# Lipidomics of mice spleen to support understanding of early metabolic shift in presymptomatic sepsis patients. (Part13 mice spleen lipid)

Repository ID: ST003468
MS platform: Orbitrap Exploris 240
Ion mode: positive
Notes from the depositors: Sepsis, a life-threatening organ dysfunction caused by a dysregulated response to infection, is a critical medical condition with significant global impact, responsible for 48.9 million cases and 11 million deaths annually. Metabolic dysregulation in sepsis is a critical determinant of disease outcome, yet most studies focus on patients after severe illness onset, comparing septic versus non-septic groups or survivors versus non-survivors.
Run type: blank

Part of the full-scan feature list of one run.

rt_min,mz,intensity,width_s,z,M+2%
13.35,764.574,7.7e5,64,1,-
13.35,814.602,7.2e5,8,-,-
13.35,810.472,5.9e5,6,-,-
13.35,776.238,5.7e5,11,-,-
13.35,811.600,5.5e5,11,-,-
13.35,844.871,5.4e5,6,-,-
13.35,832.502,5.2e5,5,-,-
13.35,962.316,5.1e5,5,-,-
13.35,835.617,4.5e5,14,2,-
13.35,773.906,4.5e5,4,3,-
13.35,973.923,4.4e5,5,-,-
13.35,817.484,4.4e5,6,-,-
13.35,785.688,4.1e5,9,-,-
13.35,772.684,4.1e5,10,-,-
13.35,790.251,3.8e5,5,-,-
13.35,841.370,3.8e5,6,-,-
13.35,816.045,3.7e5,5,-,-
13.35,808.149,3.6e5,5,-,-
13.35,782.131,3.6e5,8,-,-
13.35,795.030,3.6e5,4,-,-
13.35,809.929,3.5e5,3,-,-
13.35,799.922,3.4e5,6,3,-
13.35,863.139,3.2e5,9,-,-
13.35,974.126,3.1e5,8,-,-
13.35,962.115,3.1e5,5,-,-
13.35,1198.387,3.1e5,7,-,-
13.35,757.893,2.9e5,7,-,-
13.35,794.587,2.7e5,5,-,-
13.36,985.531,5.2e5,5,-,-
13.36,804.714,4.7e5,6,-,-
13.36,759.452,4.5e5,4,-,-
13.36,798.258,4.3e5,13,-,-
13.36,852.127,4.2e5,5,-,-
13.36,780.467,3.9e5,6,-,-
13.36,786.913,3.8e5,6,-,-
13.36,824.278,3.7e5,6,-,-
13.36,784.579,3.5e5,7,-,-
13.36,962.715,3.5e5,6,-,-
13.36,857.504,3.4e5,3,-,-
13.36,844.997,3.3e5,5,-,-
13.36,1213.398,3.3e5,3,-,-
13.36,825.940,3.2e5,5,-,-
13.36,1198.636,3.1e5,7,-,-
13.36,1213.147,3.1e5,9,-,-
13.36,814.712,3.1e5,5,-,-
13.36,809.706,2.9e5,5,-,-
13.36,819.272,2.9e5,7,-,-
13.36,772.462,2.8e5,5,3,-
13.36,973.721,2.8e5,7,-,-
13.36,908.545,2.8e5,4,-,-
13.36,796.809,2.5e5,7,-,-
13.37,806.596,5.8e5,10,-,-
13.37,1212.896,5.2e5,5,-,-
13.37,626.514,4.9e5,4,-,-
13.37,804.595,4.8e5,5,-,-
13.37,746.555,4.8e5,9,-,-
13.37,985.331,3.9e5,4,-,-
13.37,827.607,3.9e5,14,-,-
13.37,796.700,3.8e5,5,-,-
13.37,985.731,3.7e5,7,-,-
13.37,875.648,3.6e5,16,-,-
13.37,717.537,3.6e5,3,-,-
13.37,985.934,3.2e5,3,-,-
13.37,770.903,3.1e5,6,-,-
13.37,788.476,2.9e5,10,-,-
13.38,610.540,1.3e6,4,1,-
13.38,605.585,6.9e5,4,1,-
13.38,833.950,3.9e5,6,-,-
13.38,762.674,3.9e5,6,-,-
13.38,848.511,3.8e5,11,-,-
13.38,570.547,3.8e5,3,-,-
13.38,1227.658,3.6e5,4,-,-
13.38,793.363,3.3e5,3,-,-
13.38,804.488,3.1e5,9,-,-
13.38,778.580,2.8e5,6,3,-
13.38,1242.171,2.4e5,5,-,-
13.38,1227.407,2.3e5,7,-,-
13.39,638.656,9.2e5,12,1,-
13.39,1008.747,4.5e5,7,-,-
13.39,798.145,3.4e5,3,-,-
13.39,997.140,3.3e5,5,-,-
13.39,791.701,3.1e5,4,-,-
13.39,843.796,2.9e5,4,-,-
13.39,974.326,2.5e5,4,-,-
13.40,565.567,7.7e5,13,1,-
13.40,1256.679,3.7e5,4,-,-
13.40,1020.558,3.2e5,8,-,-
13.40,1270.939,2.9e5,6,2,-
13.40,785.136,2.9e5,3,-,-
13.40,1020.760,2.8e5,6,-,-
13.41,368.425,5.6e5,27,-,-
13.41,762.564,5.0e5,6,-,-
13.41,872.649,4.1e5,3,-,-
13.41,1032.166,4.0e5,6,-,-
13.41,1008.948,3.9e5,4,-,-
13.41,882.654,3.9e5,3,-,-
13.41,1043.575,3.2e5,7,-,-
13.41,1009.151,3.1e5,8,-,-
13.41,853.136,3.0e5,3,2,-
13.41,1032.368,2.9e5,5,-,-
